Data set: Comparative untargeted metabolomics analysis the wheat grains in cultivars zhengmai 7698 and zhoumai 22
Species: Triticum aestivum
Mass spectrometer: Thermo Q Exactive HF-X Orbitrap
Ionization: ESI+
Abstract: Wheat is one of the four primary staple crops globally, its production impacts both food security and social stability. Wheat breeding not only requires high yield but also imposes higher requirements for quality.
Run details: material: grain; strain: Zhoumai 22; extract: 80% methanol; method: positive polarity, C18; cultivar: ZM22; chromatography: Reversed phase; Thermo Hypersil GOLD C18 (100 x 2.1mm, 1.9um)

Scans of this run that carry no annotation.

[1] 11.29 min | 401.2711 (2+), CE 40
mass = [57.071, 67.055, 69.070, 81.070, 83.086, 93.070, 95.086, 97.029, 97.102, 109.101, 133.035, 214.276, 270.157, 270.658, 300.965, 303.216, 321.227, 322.231, 335.243, 337.272, 339.238, 499.326];
relInt = [9.1, 26.3, 14.7, 31.0, 13.0, 8.0, 23.6, 10.4, 9.1, 13.5, 11.0, 34.6, 30.1, 11.0, 10.5, 38.9, 100.0, 28.8, 10.4, 11.9, 14.3, 21.8];

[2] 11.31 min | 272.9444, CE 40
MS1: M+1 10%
mass = [90.977, 204.957];
relInt = [100.0, 22.3];

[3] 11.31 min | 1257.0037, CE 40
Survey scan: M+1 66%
mass = [146.981, 300.921, 300.979, 514.198, 639.496, 640.501, 713.834, 780.540, 941.668, 1060.669];
relInt = [16.9, 38.7, 100.0, 21.4, 69.9, 45.4, 27.0, 23.4, 25.1, 22.0];

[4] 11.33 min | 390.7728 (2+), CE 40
mass = [57.071, 71.074, 86.097, 95.086, 104.107, 125.000, 149.024, 163.016, 184.073, 213.943, 300.970, 303.217, 304.220, 321.228, 322.230, 323.228, 335.244, 339.238, 340.237, 419.253, 478.329, 479.332];
relInt = [6.5, 6.6, 42.2, 5.6, 4.8, 13.6, 9.3, 16.3, 6.4, 18.1, 5.8, 34.4, 11.5, 100.0, 24.2, 7.1, 10.1, 17.5, 5.1, 6.1, 87.7, 17.9];

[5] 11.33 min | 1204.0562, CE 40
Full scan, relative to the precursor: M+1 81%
mass = [91.115, 111.916, 300.850, 300.905, 300.962, 587.549, 588.552, 656.887, 713.361, 713.595];
relInt = [4.0, 4.8, 5.7, 4.9, 25.6, 100.0, 10.2, 4.4, 5.9, 4.0];

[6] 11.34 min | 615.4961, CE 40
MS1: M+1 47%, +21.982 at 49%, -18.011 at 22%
mass = [55.055, 67.055, 69.071, 79.055, 81.071, 83.086, 85.102, 91.055, 93.071, 95.086, 105.070, 107.086, 109.102, 119.085, 121.101, 123.117, 133.101, 147.117, 215.884, 279.231, 300.954, 615.494];
relInt = [2.0, 5.5, 1.9, 2.7, 5.6, 1.1, 0.9, 1.6, 2.7, 4.3, 1.3, 1.6, 2.0, 1.4, 1.7, 1.0, 1.1, 1.1, 4.3, 1.9, 1.2, 100.0];

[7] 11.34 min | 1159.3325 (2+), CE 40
mass = [159.935, 167.747, 196.455, 200.911, 214.369, 214.396, 300.972, 432.811, 494.188, 502.334, 597.481, 662.963, 721.472, 722.482, 780.552, 781.558, 782.558, 1191.755, 1538.088, 1539.119];
relInt = [8.1, 6.7, 6.6, 8.1, 73.5, 32.0, 26.5, 7.0, 7.9, 10.8, 16.0, 8.6, 23.9, 11.0, 100.0, 42.8, 10.0, 7.9, 9.8, 19.7];

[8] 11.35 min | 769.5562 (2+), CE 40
mass = [125.000, 163.016, 182.991, 184.074, 185.077, 195.004, 300.937, 300.981, 313.273, 433.233, 443.256, 457.230, 478.329, 479.334, 502.329, 503.332, 575.502, 751.489, 780.542, 781.537, 1036.777, 1037.783];
relInt = [28.7, 21.8, 7.7, 69.1, 6.2, 8.5, 6.2, 13.7, 11.5, 12.6, 6.0, 13.5, 37.6, 7.0, 100.0, 17.6, 6.1, 6.0, 13.0, 7.0, 19.0, 10.5];

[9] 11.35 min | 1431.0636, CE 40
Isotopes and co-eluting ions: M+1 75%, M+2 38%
mass = [146.981, 159.885, 164.863, 184.075, 217.902, 300.910, 300.985, 354.159, 597.487, 721.477, 780.551, 781.558, 796.758];
relInt = [25.4, 3.7, 3.6, 7.8, 22.0, 3.8, 6.6, 3.4, 4.6, 20.8, 100.0, 11.0, 3.8];

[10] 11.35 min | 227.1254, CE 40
mass = [90.977, 158.964, 227.122];
relInt = [100.0, 19.2, 4.9];

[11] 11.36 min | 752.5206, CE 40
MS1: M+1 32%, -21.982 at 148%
mass = [55.055, 57.071, 67.055, 69.071, 71.074, 71.086, 79.055, 81.071, 86.097, 93.070, 95.086, 109.101, 120.966, 146.982, 164.009, 184.074, 300.969, 547.471, 569.455, 693.447, 715.659, 752.518];
relInt = [7.4, 12.0, 17.7, 8.2, 12.5, 8.6, 8.4, 28.8, 57.6, 6.5, 21.8, 8.4, 7.6, 100.0, 11.9, 22.9, 48.4, 7.2, 48.9, 57.4, 17.7, 71.8];

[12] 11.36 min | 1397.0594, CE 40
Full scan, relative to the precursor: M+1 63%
mass = [99.105, 146.982, 216.055, 216.081, 300.951, 332.293, 525.046, 721.474, 763.238, 780.552];
relInt = [11.8, 31.1, 33.7, 85.4, 25.4, 11.6, 10.8, 25.0, 11.1, 100.0];
